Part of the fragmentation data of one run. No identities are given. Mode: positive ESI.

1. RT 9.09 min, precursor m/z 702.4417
strong (>30%): 323.074 333.064 349.053 351.066 365.132 367.063 369.084 425.135 698.973 699.459 702.443
medium (5-30%): 133.089 337.099 352.078 423.124 529.341 700.436 700.505

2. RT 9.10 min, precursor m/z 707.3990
strong (>30%): 365.134 705.384 707.394
medium (5-30%): 125.108 195.125 221.134 337.110 365.195 366.138 377.335 526.447 571.395 651.329 704.497 705.450
weak (<5%): 149.060 279.122 286.234

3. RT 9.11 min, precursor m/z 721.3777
strong (>30%): 721.371
medium (5-30%): 141.158 179.072 199.130 209.113 233.170 309.231 315.196 337.106 338.108 365.129 366.146 415.300 519.190 701.486 718.447 719.451 719.496

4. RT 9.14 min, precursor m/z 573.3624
strong (>30%): 239.016 257.028
medium (5-30%): 139.037 165.023 167.034 183.029 211.024 258.037 365.137 571.410
weak (<5%): 85.097 95.085 104.010 107.086 177.098 185.046 193.013 443.330

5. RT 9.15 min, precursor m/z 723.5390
strong (>30%): 117.092 175.131 233.176 721.379
medium (5-30%): 157.121 186.122 234.177 262.196 291.215 309.225 329.252 389.245 425.321 447.288 483.356 523.372 616.461 721.486

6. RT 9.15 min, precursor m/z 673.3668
strong (>30%): 407.202 673.365
medium (5-30%): 293.044 408.204 617.310
weak (<5%): 125.095 157.049 281.003 333.136 335.052 345.238 365.097 365.145 379.204 431.104 487.169 543.242 671.463

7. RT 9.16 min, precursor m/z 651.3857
strong (>30%): 278.989 337.103
medium (5-30%): 188.991 207.004 232.985 250.987 279.989 297.001 335.049 338.108 339.105 353.064 409.121
weak (<5%): 135.117 193.122 260.980 281.138 363.119

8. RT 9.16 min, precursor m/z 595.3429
strong (>30%): 595.342
medium (5-30%): 465.214 539.282
weak (<5%): 93.071 109.104 139.110 199.129 257.032 258.030 259.034 305.206 466.221 467.216 483.214 493.282 540.277 541.278 593.320

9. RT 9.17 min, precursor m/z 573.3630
strong (>30%): 171.029 257.028
medium (5-30%): 165.015 183.030 211.022 212.025 215.019 239.020 243.011 571.390
weak (<5%): 139.038 153.019 172.029 197.007 213.031 275.044 337.100 570.463

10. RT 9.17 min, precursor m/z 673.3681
strong (>30%): 407.202 673.365
medium (5-30%): 305.064 408.204 487.172 543.229 617.305
weak (<5%): 148.080 251.144 279.124 293.026 510.446 515.232 561.238 599.276 600.301 618.290 671.486

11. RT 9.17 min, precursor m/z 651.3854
strong (>30%): 278.988 337.103
medium (5-30%): 89.060 207.004 211.089 232.985 250.990 260.975 279.996 297.002 335.051 338.107 649.433
weak (<5%): 278.956 333.031 353.055 649.350 649.483

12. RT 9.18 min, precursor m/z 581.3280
strong (>30%): 581.326
medium (5-30%): 108.088 133.083 173.032 184.889 283.155 283.186 305.134 339.284 407.200 407.295 451.194 479.258 480.257 481.275 507.256 508.254 525.267

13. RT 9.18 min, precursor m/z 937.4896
strong (>30%): 593.321 595.342
medium (5-30%): 131.070 157.105 185.157 279.828 303.054 337.099 413.385 449.332 463.337 524.834 594.334 596.346 623.324 742.429 935.594 937.490

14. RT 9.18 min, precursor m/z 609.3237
strong (>30%): 607.345 609.324
medium (5-30%): 149.095 173.113 183.103 193.157 209.043 261.104 381.354 407.192 417.374 495.214 497.206 533.117 551.280 552.306 553.259 607.424

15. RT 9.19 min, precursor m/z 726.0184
strong (>30%): 117.090 175.135 233.173 244.167 389.252 447.287
medium (5-30%): 115.074 157.120 186.122 215.159 291.219 349.257 367.270 465.343 563.376 621.423 679.459 723.471

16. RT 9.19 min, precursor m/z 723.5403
strong (>30%): 117.092 157.123 175.133 233.174 291.216 542.440 721.376
medium (5-30%): 186.119 204.152 273.191 349.258 389.251 425.308 447.293 465.336 543.439 621.423 723.537

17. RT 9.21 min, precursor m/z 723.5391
strong (>30%): 117.091 157.123 175.132 233.175 389.251 407.298 563.377
medium (5-30%): 115.077 186.123 215.143 273.182 291.218 331.207 447.288 465.346 505.334 542.449 723.535

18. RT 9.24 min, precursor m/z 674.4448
strong (>30%): 305.063 323.075 379.134 407.204
medium (5-30%): 231.062 251.128 277.070 324.078 337.105 351.144 365.134 380.138 408.216 435.199 509.269 512.431 671.437 671.507

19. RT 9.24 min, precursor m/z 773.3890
strong (>30%): 773.387
medium (5-30%): 89.089 149.128 207.100 259.031 271.153 337.109 461.326 487.142 700.310 703.379 717.315 718.315 769.562 770.423 770.529 771.490 771.604

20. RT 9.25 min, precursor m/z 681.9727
strong (>30%): 365.134 679.401 680.404
medium (5-30%): 337.100 366.136
weak (<5%): 87.044 117.092 203.128 338.106

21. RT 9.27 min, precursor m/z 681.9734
strong (>30%): 365.136 679.403 680.407
medium (5-30%): 87.044 175.130 261.172 271.084 289.090 299.150 327.142 327.203 337.104 338.109 345.144 366.137 367.140 401.219 457.282

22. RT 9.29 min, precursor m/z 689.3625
strong (>30%): 479.260 687.484 689.359
medium (5-30%): 169.011 197.007 207.135 213.118 215.021 271.077 289.091 423.201 480.264 497.284 498.273 633.306 635.298 681.927 687.423

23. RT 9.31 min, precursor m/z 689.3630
strong (>30%): 687.497 689.360
medium (5-30%): 271.082 299.154 337.105 365.141 423.207 434.266 479.259 481.260 497.272 498.263 498.301 546.307 633.296 635.302 686.465 687.422

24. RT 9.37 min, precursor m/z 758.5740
strong (>30%): 243.211 260.237 542.495
medium (5-30%): 175.130 184.070 231.212 261.222 261.246 300.287 389.248 447.291 560.501 561.497 563.379 564.380 578.516 679.461 756.577

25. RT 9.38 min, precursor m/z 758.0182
strong (>30%): 260.234 505.335 563.377 758.024
medium (5-30%): 184.072 261.233 300.290 313.197 371.234 389.250 396.342 447.293 542.500 560.507 621.421 737.490 755.431 755.562

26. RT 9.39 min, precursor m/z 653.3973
strong (>30%): 337.104 585.414
medium (5-30%): 125.095 157.126 257.154 283.082 295.078 311.304 312.302 338.107 339.104 411.358 426.208 463.339 586.417 650.457 651.373 651.451

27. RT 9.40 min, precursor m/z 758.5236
strong (>30%): 175.133 186.120 233.175 244.163 291.214 331.219 389.247 447.292 505.329 546.480 560.500 563.376 621.417 623.434 679.453 680.458 755.521 758.523

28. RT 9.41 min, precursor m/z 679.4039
strong (>30%): 365.135 677.383 679.400
medium (5-30%): 95.085 133.085 217.112 232.184 291.191 327.253 331.041 337.105 338.110 347.177 423.210 435.314 504.343 555.384 677.471

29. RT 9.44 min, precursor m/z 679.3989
strong (>30%): 337.106 365.134 679.402
medium (5-30%): 133.086 139.111 228.120 242.157 259.169 277.216 335.253 351.258 366.134 367.140 621.325 623.346 676.393 677.406 677.473

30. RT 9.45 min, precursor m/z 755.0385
strong (>30%): 117.090 157.122 175.134 233.174 291.218 389.249 447.293 505.331
medium (5-30%): 115.075 204.154 234.178 273.190 349.260 390.251 407.297 563.372 621.421 755.035

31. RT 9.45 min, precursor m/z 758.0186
strong (>30%): 758.021
medium (5-30%): 117.089 175.135 186.122 233.172 244.165 273.186 291.213 389.258 447.291 505.336 560.502 563.378 564.378 621.426 622.418 755.033 755.559

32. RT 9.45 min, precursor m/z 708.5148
strong (>30%): 705.382 706.386
medium (5-30%): 175.130 203.129 261.173 319.210 365.136 366.144 407.294 512.351 705.461
weak (<5%): 108.094 117.090 159.135 186.123 200.124 632.313 705.514

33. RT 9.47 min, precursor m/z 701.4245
strong (>30%): 321.060 339.074 349.059 367.062
medium (5-30%): 177.110 275.056 277.063 293.061 303.051 322.058 331.039 351.087 362.162 377.123 423.133 476.233 535.252 540.451

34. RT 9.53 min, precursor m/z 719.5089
strong (>30%): 166.098 227.126 239.157 267.122 337.099 423.193 439.281 451.195 469.201 525.275 557.452 557.483 621.323 628.365 671.436 701.407 702.507 717.445

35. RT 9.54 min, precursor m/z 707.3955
strong (>30%): 707.397
medium (5-30%): 365.134 651.336
weak (<5%): 185.152 227.124 295.007 296.004 297.016 313.022 314.034 315.020 521.196 577.256 578.272 595.266 652.339 653.357 705.392

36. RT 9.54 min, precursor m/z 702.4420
strong (>30%): 295.009 313.017
medium (5-30%): 223.025 249.002 250.005 267.013 268.016 276.993 296.013 314.021 351.072 369.080 370.089 425.147
weak (<5%): 257.030 426.148 427.145 481.203

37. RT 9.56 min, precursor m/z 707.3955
strong (>30%): 707.396
medium (5-30%): 365.137 577.258 651.337
weak (<5%): 113.059 249.003 295.009 296.010 314.025 315.026 366.139 389.098 521.195 533.286 539.275 652.341 705.390 705.501

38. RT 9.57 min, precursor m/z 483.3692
strong (>30%): 481.369 483.375
medium (5-30%): 97.067 107.084 139.110 180.109 211.173 215.122 223.071 337.276 421.307 441.381 458.323

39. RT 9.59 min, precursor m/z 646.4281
strong (>30%): 337.106 644.392 646.428
medium (5-30%): 151.112 175.075 235.147 244.129 247.165 275.130 327.206 349.068 351.217 365.139 586.413 590.397 643.394 643.477 644.459

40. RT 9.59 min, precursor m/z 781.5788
strong (>30%): 175.131 233.177 779.458 781.571
medium (5-30%): 115.077 117.092 157.122 215.143 291.218 337.111 349.251 368.275 407.297 443.384 523.396 760.535 777.581 778.548

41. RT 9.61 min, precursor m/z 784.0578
strong (>30%): 117.092 157.120 175.133 186.124 233.174 291.216 407.300 447.289
medium (5-30%): 273.192 331.207 349.259 389.249 465.342 621.413 780.549 781.520 781.561 784.064

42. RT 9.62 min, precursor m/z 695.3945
strong (>30%): 695.397
medium (5-30%): 211.092 227.130 537.267 593.327 621.318 693.378 693.467 693.517
weak (<5%): 115.075 125.096 304.036 507.365 519.392 529.318 639.331 640.335 662.458

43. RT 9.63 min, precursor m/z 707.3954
strong (>30%): 707.396
medium (5-30%): 297.023 315.033 651.333
weak (<5%): 295.008 298.025 316.037 333.037 365.135 371.093 521.199 577.260 578.262 579.276 595.268 633.324 652.329 653.340

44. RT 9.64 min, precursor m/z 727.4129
strong (>30%): 724.395 727.413
medium (5-30%): 227.125 313.023 331.232 337.099 365.131 425.139 428.147 461.252 649.475 653.348 671.350 672.380 723.380 725.410 725.463 725.524

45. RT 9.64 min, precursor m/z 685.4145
strong (>30%): 297.021 315.032
medium (5-30%): 207.030 223.020 225.039 249.006 267.012 269.030 295.008 298.030 313.018 371.100 427.168
weak (<5%): 179.030 268.016 314.020 335.243 355.256

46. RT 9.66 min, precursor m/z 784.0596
strong (>30%): 117.092 157.123 175.132 186.123 215.147 233.175 244.164 291.215 302.207 447.291 563.382 621.414 784.058
medium (5-30%): 99.079 273.186 389.250 505.332 781.582

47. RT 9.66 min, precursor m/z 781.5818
strong (>30%): 117.090 157.123 175.132 186.122 233.174 262.196 291.219 447.289
medium (5-30%): 204.150 215.159 367.268 389.252 505.334 558.421 563.377 621.419 737.505 781.576

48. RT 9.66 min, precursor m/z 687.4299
strong (>30%): 297.024 315.033
medium (5-30%): 207.029 223.026 225.038 249.001 251.017 255.010 267.010 269.027 283.007 295.007 298.026 301.019 313.022 316.038 333.039 371.094

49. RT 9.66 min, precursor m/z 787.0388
strong (>30%): 175.132 233.172 447.292 787.040
medium (5-30%): 117.091 157.123 186.121 215.145 291.217 331.224 389.245 505.332 506.333 563.378 621.412 679.456 784.564 785.062

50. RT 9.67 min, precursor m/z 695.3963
strong (>30%): 695.400
medium (5-30%): 127.109 189.113 227.129 230.030 399.244 433.334 491.372 493.269 507.361 537.269 565.265 593.330 593.448 594.334 621.325 693.468 693.556

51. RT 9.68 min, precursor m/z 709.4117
strong (>30%): 707.396 709.411
medium (5-30%): 651.337 653.350
weak (<5%): 297.024 298.027 315.034 316.040 337.103 365.138 577.262 579.280 595.266 605.332 652.335 654.352

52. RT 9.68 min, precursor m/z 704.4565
strong (>30%): 297.023 315.034
medium (5-30%): 225.039 249.003 251.015 269.026 295.008 298.025 313.019 316.036 323.072 333.039 365.133 369.079 371.098 427.161 651.335
weak (<5%): 223.023

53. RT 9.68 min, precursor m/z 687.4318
strong (>30%): 297.021 315.033
medium (5-30%): 211.022 223.024 225.033 226.046 249.003 251.017 269.027 295.010 298.025 316.036 333.041 371.100 427.149 685.512
weak (<5%): 241.034 267.016

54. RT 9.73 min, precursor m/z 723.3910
strong (>30%): 723.391
medium (5-30%): 337.104 667.326 668.330 721.406
weak (<5%): 115.074 149.060 175.073 237.009 389.102 397.382 413.265 423.203 424.207 593.327 594.259 611.266 667.385

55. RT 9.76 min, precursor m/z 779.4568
strong (>30%): 779.452
medium (5-30%): 115.074 117.089 157.117 175.132 231.157 233.171 291.214 337.101 349.254 389.254 391.281 413.264 447.286 465.369 561.354 621.406 777.435

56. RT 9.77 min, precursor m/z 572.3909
strong (>30%): 400.239 460.262 512.369 572.390
medium (5-30%): 107.083 193.052 193.121 202.124 220.136 230.114 248.124 249.133 266.140 267.140 288.123 317.170 348.143 513.383

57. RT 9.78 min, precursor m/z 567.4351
strong (>30%): 202.122 248.126 266.139
medium (5-30%): 135.116 137.087 175.111 203.109 204.139 213.126 220.137 230.117 239.121 249.133 250.139 267.139 272.195 284.162 565.429

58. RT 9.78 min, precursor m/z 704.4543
strong (>30%): 297.023 315.034 337.104
medium (5-30%): 179.028 225.040 269.032 279.016 298.031 313.017 316.035 338.118 353.086 365.133 371.094 372.094 427.156 428.162 483.217

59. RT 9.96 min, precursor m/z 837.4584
strong (>30%): 837.459
medium (5-30%): 123.116 133.086 175.151 227.165 291.222 293.208 312.191 365.133 384.246 491.369 492.388 663.428 707.389 721.949 834.698 835.543 835.587

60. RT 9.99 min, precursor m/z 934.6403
strong (>30%): 471.235 527.299 528.303 581.241 637.301 693.359 694.365 749.426
medium (5-30%): 472.239 582.237 583.367 638.296 639.430 675.347 731.420 750.431 806.487 934.635

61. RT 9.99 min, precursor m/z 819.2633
strong (>30%): 815.558 816.061 816.567 817.064
medium (5-30%): 117.092 175.131 186.125 233.179 337.105 365.137 795.544 815.060 815.839 817.584
weak (<5%): 291.218 447.302 481.369 738.507

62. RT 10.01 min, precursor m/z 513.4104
strong (>30%): 513.410
medium (5-30%): 109.102 148.075 159.116 165.138 174.117 175.108 181.089 194.092 207.144 232.129 233.111 234.115 235.141 276.284 377.356 387.299 511.398

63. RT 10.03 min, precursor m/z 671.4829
strong (>30%): 671.482
medium (5-30%): 294.131 335.220 337.279 375.252 391.241 412.361 668.504 669.495
weak (<5%): 71.012 125.092 229.144 336.232 337.236 338.277 355.204 571.404 669.443

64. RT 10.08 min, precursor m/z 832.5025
strong (>30%): 367.029 379.062 435.197 537.268 639.336
medium (5-30%): 279.084 323.071 335.149 350.995 353.156 379.133 423.086 437.213 481.203 489.386 538.267 640.346 829.639

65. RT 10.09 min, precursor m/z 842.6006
strong (>30%): 99.081 117.090 157.126 175.133 233.172 244.164 291.213 349.254 389.252 505.335 677.442 838.463 839.463 839.553 842.594
medium (5-30%): 447.292 840.552 840.630

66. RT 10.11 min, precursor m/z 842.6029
strong (>30%): 117.092 157.122 175.132 186.121 233.175 244.169 270.706 291.216 302.204 389.248 447.290 505.331 563.373 679.458 838.461 839.458 840.622 842.603

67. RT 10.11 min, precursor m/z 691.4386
strong (>30%): 269.102 688.470 691.433
medium (5-30%): 177.091 205.083 223.091 233.080 251.087 261.109 277.216 321.252 378.335 519.290 579.335 629.459 631.422 632.407 689.482

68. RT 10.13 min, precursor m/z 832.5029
strong (>30%): 537.270 538.273 639.335
medium (5-30%): 117.090 175.129 279.085 295.010 335.144 367.029 377.092 407.127 409.224 435.127 435.190 481.207 509.270 640.338 641.339

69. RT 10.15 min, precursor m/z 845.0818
strong (>30%): 175.132 842.101 842.604 845.080
medium (5-30%): 117.092 157.122 186.124 215.142 233.173 244.164 302.207 389.251 447.291 505.337 563.376 621.418 679.464 737.500

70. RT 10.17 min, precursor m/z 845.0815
strong (>30%): 842.605 845.081
medium (5-30%): 117.091 175.133 186.124 215.145 233.175 244.165 273.184 302.208 389.252 447.291 505.336 563.377 621.422 679.460 842.101 843.103

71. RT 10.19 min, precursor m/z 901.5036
strong (>30%): 901.506
medium (5-30%): 337.104 472.349 473.356 635.358 899.565 899.671 899.753
weak (<5%): 157.101 167.108 181.088 397.038 409.257 607.261 621.254 880.954 897.615 898.599

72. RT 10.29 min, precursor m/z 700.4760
strong (>30%): 262.250 320.146 697.557 700.472
medium (5-30%): 133.099 256.128 256.264 263.257 280.258 291.229 343.228 503.355 519.494 588.353 589.361 640.452 697.481 698.551

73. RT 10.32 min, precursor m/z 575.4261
strong (>30%): 319.186 575.421
medium (5-30%): 134.091 145.100 149.097 151.111 167.045 185.157 233.111 261.110 317.170 319.235 320.197 337.102 517.392 572.431 573.408 573.509

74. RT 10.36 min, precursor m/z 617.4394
strong (>30%): 617.438
medium (5-30%): 107.086 123.085 218.089 311.292 333.169 335.192 335.216 409.349 479.380 614.440 615.421 615.455 615.566
weak (<5%): 206.088 223.148 393.213 415.357

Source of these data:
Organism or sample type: Homo sapiens
Mass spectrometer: maXis
Study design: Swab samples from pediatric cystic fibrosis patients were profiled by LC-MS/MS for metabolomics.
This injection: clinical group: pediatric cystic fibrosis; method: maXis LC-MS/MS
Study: Pediatric CF samples
Repository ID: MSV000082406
